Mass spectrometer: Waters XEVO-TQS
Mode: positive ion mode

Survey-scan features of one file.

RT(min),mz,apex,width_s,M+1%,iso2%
3.28,177.163,3.4e6,90,-,-
3.28,170.631,3.4e6,116,-,-
3.28,148.602,2.5e6,45,-,-
3.28,239.149,2.5e6,14,-,-
3.28,100.957,2.3e6,18,-,-
3.28,87.508,2.3e6,27,-,-
3.31,131.312,1.3e7,16,-,-
3.31,131.248,1.2e7,20,-,-
3.31,125.869,4.5e6,18,-,-
3.31,121.898,4.4e6,29,-,-
3.31,125.933,4.0e6,12,-,-
3.31,199.127,2.6e6,8,-,-
3.31,239.021,2.3e6,65,-,-
3.35,85.139,5.2e6,37,-,-
3.35,113.253,5.0e6,61,-,-
3.35,146.041,4.0e6,73,-,-
3.35,139.061,3.5e6,31,-,-
3.35,84.754,3.2e6,24,-,-
3.35,223.845,3.1e6,18,-,-
3.35,118.312,3.1e6,71,-,-
3.35,194.581,2.8e6,27,-,-
3.35,160.513,2.8e6,45,-,-
3.35,133.873,2.7e6,33,-,-
3.35,216.929,2.6e6,12,-,-
3.35,194.645,2.5e6,41,-,-
3.35,238.124,2.4e6,59,-,-
3.35,100.893,2.2e6,22,-,-
3.38,112.164,6.3e6,12,-,-
3.38,111.972,5.5e6,10,-,-
3.38,235.051,4.1e6,45,-,-
3.38,216.737,3.3e6,33,-,-
3.38,235.179,3.2e6,14,-,-
3.38,237.100,3.2e6,12,-,-
3.38,111.331,3.1e6,12,-,-
3.38,161.346,3.1e6,77,-,-
3.38,237.932,2.8e6,14,-,-
3.38,234.987,2.5e6,20,-,-
3.38,176.587,2.3e6,24,-,-
3.38,182.350,2.0e6,14,-,-
3.38,163.011,1.7e6,31,-,-
3.42,193.748,3.0e6,82,-,-
3.42,236.716,2.9e6,63,-,-
3.42,216.865,2.3e6,20,-,-
3.42,238.765,2.1e6,20,-,-
3.42,235.243,2.1e6,18,-,-
3.42,238.701,2.0e6,10,-,-
3.45,118.120,3.7e6,137,-,-
3.45,194.709,3.0e6,59,-,-
3.45,112.868,2.5e6,35,-,-
3.45,222.500,2.5e6,27,-,-
3.45,296.073,1.9e6,14,-,-
3.48,103.903,3.2e6,55,-,-
3.48,194.773,3.0e6,53,-,-
3.48,147.450,2.4e6,24,-,-
3.48,283.331,2.4e6,41,-,-
3.48,117.671,2.0e6,53,-,-
3.48,292.744,1.8e6,27,-,-
3.52,237.228,4.1e6,29,-,-
3.52,171.400,3.7e6,145,-,-
3.52,128.558,3.7e6,102,-,-
3.52,150.395,3.1e6,39,-,-
3.52,236.651,2.6e6,41,-,-
3.52,178.892,2.3e6,27,-,-
3.52,173.129,2.1e6,16,-,-
3.55,150.203,5.4e6,8,-,-
3.55,223.781,3.8e6,33,-,-
3.55,113.189,3.3e6,37,-,-
3.55,293.000,2.2e6,33,-,-
3.55,237.356,2.2e6,12,-,-
3.55,179.148,2.1e6,35,-,-
3.55,122.218,2.1e6,12,-,-
3.55,55.743,1.8e6,27,-,-
3.59,221.604,2.9e6,67,-,-
3.59,176.651,2.7e6,29,-,-
3.59,199.191,2.3e6,45,-,-
3.59,145.529,2.0e6,14,-,-
3.59,235.115,1.7e6,18,-,-
3.62,222.052,5.4e6,69,-,-
3.62,177.291,4.3e6,35,-,-
3.62,117.800,3.6e6,102,-,-
3.62,138.804,2.9e6,29,-,-
3.62,223.204,2.5e6,24,-,-
3.62,138.933,2.4e6,31,-,-
3.62,158.784,2.3e6,14,-,-
3.62,97.819,1.9e6,18,-,-
3.62,138.676,1.9e6,27,-,-
3.65,125.805,4.0e6,20,-,-
3.65,125.740,3.9e6,27,-,-
3.65,113.125,3.4e6,51,-,-
3.65,113.829,3.2e6,141,-,-
3.65,171.464,2.7e6,12,-,-
3.65,222.756,2.7e6,14,-,-
3.65,133.233,2.3e6,14,-,-
3.69,87.124,8.1e6,14,-,-
3.69,86.932,6.5e6,20,-,-
3.69,86.996,5.2e6,27,-,-
3.69,86.804,5.1e6,22,-,-
3.69,237.036,3.7e6,27,-,-
3.69,86.676,3.2e6,14,-,-
3.69,114.341,2.8e6,49,-,-
3.69,179.020,2.7e6,75,-,-
3.69,138.997,2.4e6,20,-,-
3.69,223.653,2.4e6,27,-,-
3.69,96.730,2.2e6,18,-,-
3.69,101.213,2.2e6,18,-,-
3.69,178.956,2.1e6,12,-,-
3.69,101.277,2.1e6,37,-,-
3.72,216.993,3.0e6,73,-,-
3.72,223.268,2.7e6,39,-,-
3.72,68.487,2.7e6,37,-,-
3.72,148.923,2.6e6,20,-,-
3.72,280.450,2.3e6,18,-,-
3.72,145.849,2.2e6,20,-,-
3.72,147.642,1.9e6,14,-,-
3.72,237.804,1.8e6,16,-,-
3.72,199.384,1.7e6,12,-,-
3.76,176.907,4.8e6,12,-,-
3.76,223.909,4.1e6,77,-,-
3.76,177.035,3.3e6,82,-,-
3.76,224.421,3.1e6,55,-,-
3.76,133.169,2.5e6,14,-,-
3.76,178.636,2.0e6,20,-,-
3.76,283.267,2.0e6,16,-,-
3.79,149.115,2.7e6,63,-,-
3.79,145.977,2.5e6,31,-,-
3.79,177.355,2.2e6,18,-,-
3.82,194.837,3.3e6,67,-,-
3.82,223.012,3.1e6,67,-,-
3.82,223.140,2.7e6,20,-,-
3.82,150.395,2.4e6,24,-,-
3.82,171.528,2.3e6,24,-,-
3.82,217.313,2.3e6,18,-,-
3.82,150.780,2.2e6,27,-,-
3.82,103.839,2.2e6,29,-,-
3.82,181.582,2.0e6,29,-,-
3.82,56.127,1.8e6,24,-,-
3.86,148.730,2.3e6,57,-,-
3.86,179.212,2.2e6,41,-,-
3.86,237.292,1.8e6,18,-,-
3.86,249.138,1.7e6,16,-,-
3.89,224.101,4.7e6,22,-,-
3.89,224.357,3.9e6,27,-,-
3.89,223.717,2.9e6,69,-,-
3.89,176.715,2.4e6,57,-,-
3.89,149.179,2.1e6,22,-,-
3.89,146.041,2.1e6,16,-,-
3.89,100.829,1.9e6,14,-,-
3.93,173.193,2.0e6,10,-,-
3.93,181.197,1.9e6,18,-,-
3.96,110.755,6.4e6,16,-,-
3.96,110.947,5.3e6,29,-,-
3.96,117.864,5.0e6,24,-,-
3.96,110.819,5.0e6,27,-,-
3.96,114.021,3.5e6,96,-,-
3.96,134.130,2.5e6,22,-,-
3.96,239.213,2.0e6,31,-,-
3.99,111.139,1.2e7,18,-,-
3.99,111.203,8.8e6,20,-,-
3.99,111.011,7.8e6,24,-,-
3.99,111.075,7.3e6,18,-,-
3.99,110.883,4.8e6,31,-,-
3.99,236.908,3.7e6,45,-,-
3.99,110.627,3.7e6,16,-,-
3.99,128.430,3.2e6,16,-,-
3.99,134.194,2.2e6,27,-,-
3.99,139.125,2.1e6,20,-,-
3.99,237.868,1.9e6,18,-,-
4.03,194.453,2.5e6,20,-,-
4.03,216.801,2.4e6,12,-,-
4.03,129.775,2.4e6,22,-,-
4.03,239.277,2.1e6,49,-,-
4.03,238.765,2.0e6,12,-,-
4.06,150.331,4.5e6,77,-,-
4.06,199.063,2.8e6,77,-,-
4.06,199.384,2.6e6,27,-,-
4.06,199.319,2.3e6,22,-,-
4.06,282.883,1.9e6,27,-,-
4.06,386.610,1.7e6,20,-,-
4.10,184.271,6.0e6,8,-,-
4.10,178.764,4.3e6,20,-,-
4.10,114.277,4.0e6,114,-,-
4.10,178.700,2.6e6,24,-,-
4.10,178.828,2.1e6,20,-,-
4.10,292.808,2.1e6,35,-,-
4.10,180.045,1.7e6,8,-,-
4.13,182.670,6.2e7,8,-,-
4.13,183.118,5.5e7,8,-,-
4.13,183.246,5.3e7,8,-,-
4.13,183.182,5.2e7,10,-,-
4.13,183.311,5.1e7,10,-,-
4.13,182.862,5.0e7,8,-,-
4.13,183.054,4.9e7,10,-,-
4.13,182.990,4.8e7,10,-,-
4.13,182.926,4.7e7,10,-,-
4.13,182.798,4.5e7,10,-,-
4.13,183.375,4.5e7,10,-,-
4.13,182.734,4.2e7,10,-,-
4.13,181.582,4.0e7,10,-,-
4.13,183.439,3.8e7,10,-,-
4.13,183.503,3.5e7,8,-,-
4.13,183.567,1.9e7,8,-,-
4.13,183.631,1.0e7,10,-,-
4.13,112.100,6.2e6,16,-,-
4.13,183.695,6.0e6,14,-,-
4.13,112.036,5.6e6,27,-,-
4.13,112.228,5.2e6,16,-,-
4.13,183.759,4.7e6,6,-,-
4.13,111.780,4.6e6,29,-,-
4.13,111.844,4.6e6,29,-,-
4.13,111.716,4.5e6,6,-,-
4.13,111.908,4.5e6,20,-,-
4.13,184.079,3.8e6,8,-,-
4.13,112.804,3.7e6,53,-,-
4.13,184.399,3.6e6,12,-,-
4.13,184.015,3.6e6,8,-,-
4.13,179.084,3.6e6,80,-,-
4.13,184.207,3.4e6,12,-,-
4.13,133.617,3.2e6,20,-,-
4.13,239.149,2.7e6,22,-,-
4.13,293.128,2.6e6,27,-,-
4.13,148.987,2.6e6,41,-,-
4.13,160.513,2.4e6,22,-,-
4.13,85.010,2.1e6,14,-,-
4.13,179.917,1.6e6,20,-,-
4.16,112.292,5.6e6,14,-,-
4.16,292.936,4.3e6,20,-,-
4.16,112.356,4.0e6,16,-,-
4.16,114.085,3.5e6,94,-,-
4.16,222.756,3.1e6,22,-,-
4.16,179.148,3.1e6,12,-,-
4.16,124.011,3.0e6,14,-,-
4.16,195.285,2.6e6,84,-,-
4.16,194.581,2.5e6,27,-,-
4.20,112.868,4.5e6,31,-,-
4.20,112.740,4.1e6,16,-,-
4.20,112.997,3.8e6,27,-,-
4.20,112.932,3.2e6,35,-,-
4.20,134.322,2.7e6,39,-,-
4.20,113.701,2.7e6,29,-,-
4.20,145.465,2.1e6,16,-,-
4.20,151.164,2.1e6,14,-,-
4.20,179.340,1.8e6,39,-,-
4.23,130.031,2.9e6,20,-,-
4.27,222.884,3.0e6,67,-,-
4.27,222.628,2.2e6,8,-,-
4.27,176.651,2.1e6,22,-,-
4.27,282.947,1.9e6,41,-,-
4.30,221.283,2.8e6,77,-,-
4.30,118.056,2.8e6,104,-,-
4.30,293.064,2.7e6,49,-,-
4.33,292.744,3.0e6,22,-,-
4.33,223.589,2.6e6,20,-,-
4.33,220.579,2.5e6,33,-,-
4.33,224.485,2.3e6,29,-,-
4.33,129.967,1.8e6,27,-,-
4.37,194.709,2.6e6,20,-,-
4.40,100.829,3.4e6,39,-,-
4.40,199.191,2.9e6,24,-,-
4.40,100.893,2.7e6,37,-,-
4.40,222.948,2.7e6,41,-,-
4.40,117.671,2.4e6,16,-,-
4.40,100.637,2.3e6,18,-,-
4.40,235.243,2.3e6,35,-,-
4.40,100.701,2.2e6,33,-,-
4.44,101.085,3.2e6,90,-,-
4.44,118.312,2.8e6,49,-,-
4.44,177.419,2.2e6,27,-,-
4.44,238.829,2.1e6,29,-,-
4.44,267.003,1.9e6,14,-,-
4.47,177.547,5.0e6,73,-,-
4.47,293.128,3.0e6,10,-,-
4.47,101.277,2.8e6,22,-,-
4.47,220.707,2.7e6,22,-,-
4.47,133.745,2.7e6,86,-,-
4.47,55.935,2.6e6,24,-,-
4.47,101.341,2.1e6,49,-,-
4.47,453.196,2.1e6,22,-,-
4.50,150.203,3.5e6,14,-,-
4.50,194.389,3.0e6,69,-,-
4.50,295.945,2.5e6,49,-,-
4.50,149.051,2.3e6,35,-,-
4.50,222.564,2.2e6,39,-,-
4.54,227.367,5.6e6,43,-,-
4.54,134.130,3.3e6,47,-,-
4.54,222.692,3.1e6,37,-,-
4.54,453.004,2.6e6,16,-,-
4.54,195.285,2.5e6,10,-,-
4.54,171.464,2.3e6,8,-,-
4.57,220.771,3.4e6,96,-,-
4.57,147.386,3.0e6,18,-,-
4.61,650.512,4.5e6,14,-,-
4.61,178.764,3.7e6,16,-,-
4.61,178.700,3.3e6,12,-,-
4.61,239.085,2.9e6,110,-,-
4.61,453.132,2.2e6,24,-,-
4.61,269.116,2.2e6,20,-,-
4.64,283.011,3.6e6,55,-,-
4.64,338.525,3.2e6,22,-,-
4.64,453.388,3.0e6,29,-,-
4.64,179.212,2.8e6,16,-,-
4.64,224.357,2.8e6,20,-,-
4.64,178.828,2.4e6,18,-,-
4.64,293.256,2.4e6,14,-,-
4.64,235.307,2.2e6,18,-,-
4.64,293.000,2.0e6,18,-,-
4.67,118.184,3.8e6,122,-,-
4.67,101.021,3.5e6,77,-,-
4.67,193.684,3.3e6,27,-,-
4.67,222.756,2.9e6,24,-,-
4.67,338.461,2.7e6,24,-,-
4.67,114.341,2.6e6,18,-,-
4.67,179.853,2.5e6,20,-,-
4.67,195.349,2.3e6,24,-,-
4.67,103.711,2.1e6,16,-,-
4.71,161.026,8.9e6,10,-,-
4.71,161.090,8.8e6,10,-,-
4.71,161.154,8.5e6,8,-,-
4.71,161.218,8.0e6,10,-,-
4.71,160.834,7.9e6,10,-,-
4.71,160.898,7.8e6,71,-,-
4.71,160.706,7.4e6,12,-,-
4.71,160.577,7.1e6,12,-,-
4.71,160.642,7.0e6,20,-,-
4.71,161.346,6.9e6,16,-,-
4.71,160.770,6.7e6,16,-,-
4.71,161.282,6.2e6,49,-,-
4.71,220.899,5.0e6,49,-,-
4.71,160.513,4.5e6,20,-,-
4.71,220.835,4.3e6,39,-,-
4.71,177.227,4.2e6,31,-,-
4.71,221.091,3.9e6,51,-,-
4.71,101.149,3.3e6,53,-,-
4.71,234.282,3.3e6,22,-,-
4.71,223.140,3.0e6,41,-,-
4.71,100.957,2.9e6,77,-,-
4.71,133.681,2.7e6,96,-,-
4.71,150.395,2.6e6,12,-,-
4.71,180.237,2.5e6,14,-,-
4.71,176.779,2.2e6,16,-,-
4.74,338.333,3.5e6,33,-,-
4.74,113.893,3.2e6,12,-,-
4.74,178.572,2.8e6,118,-,-
4.74,223.268,2.6e6,29,-,-
4.74,87.508,2.6e6,24,-,-
4.74,267.067,2.5e6,18,-,-
4.78,239.213,2.7e6,22,-,-
4.78,283.075,2.4e6,31,-,-
4.78,266.875,2.4e6,22,-,-
4.78,180.365,2.3e6,18,-,-
4.81,338.077,4.6e6,12,-,-
4.81,195.285,4.3e6,20,-,-
4.81,338.269,4.0e6,20,-,-
4.81,338.397,3.7e6,39,-,-
4.81,337.948,3.4e6,18,-,-
4.84,129.263,4.4e6,55,-,-
4.84,216.929,4.3e6,37,-,-
4.84,55.935,3.8e6,14,-,-
4.84,134.258,3.8e6,108,-,-
4.84,133.809,3.3e6,71,-,-
4.84,68.487,2.8e6,59,-,-
4.88,221.988,5.5e6,116,-,-
4.88,195.093,4.8e6,33,-,-
4.88,237.804,4.1e6,37,-,-
4.88,223.012,3.8e6,41,-,-
4.88,338.013,3.7e6,31,-,-
4.88,217.313,3.5e6,59,-,-
4.88,222.436,3.3e6,61,-,-
4.88,99.484,2.8e6,39,-,-
4.88,222.500,2.8e6,22,-,-
4.88,100.765,2.5e6,18,-,-
4.91,238.188,5.0e6,43,-,-
4.91,238.380,4.8e6,22,-,-
4.91,237.676,4.8e6,41,-,-
4.91,235.371,3.6e6,24,-,-
4.91,134.194,3.2e6,51,-,-
4.91,101.213,2.9e6,18,-,-
4.95,238.252,4.9e6,24,-,-
4.95,280.258,4.9e6,55,-,-
4.95,237.548,4.8e6,39,-,-
4.95,133.873,4.3e6,67,-,-
4.95,235.051,3.8e6,45,-,-
4.95,217.377,3.0e6,43,-,-
4.98,280.193,4.7e6,65,-,-
4.98,221.732,4.3e6,61,-,-
4.98,194.965,3.4e6,31,-,-
4.98,101.149,3.2e6,14,-,-
4.98,199.127,2.9e6,16,-,-
5.01,195.926,1.0e7,6,-,-
5.01,221.668,4.6e6,41,-,-
5.01,222.372,4.4e6,80,-,-
5.01,217.057,4.0e6,61,-,-
5.01,223.909,3.5e6,12,-,-
5.01,337.244,3.2e6,29,-,-
5.01,311.312,2.5e6,16,-,-
5.01,198.935,2.3e6,18,-,-
5.05,236.972,1.2e7,27,-,-
5.05,237.036,1.1e7,35,-,-
5.05,279.873,4.8e6,29,-,-
5.05,239.277,4.4e6,45,-,-
5.05,358.886,3.1e6,14,-,-
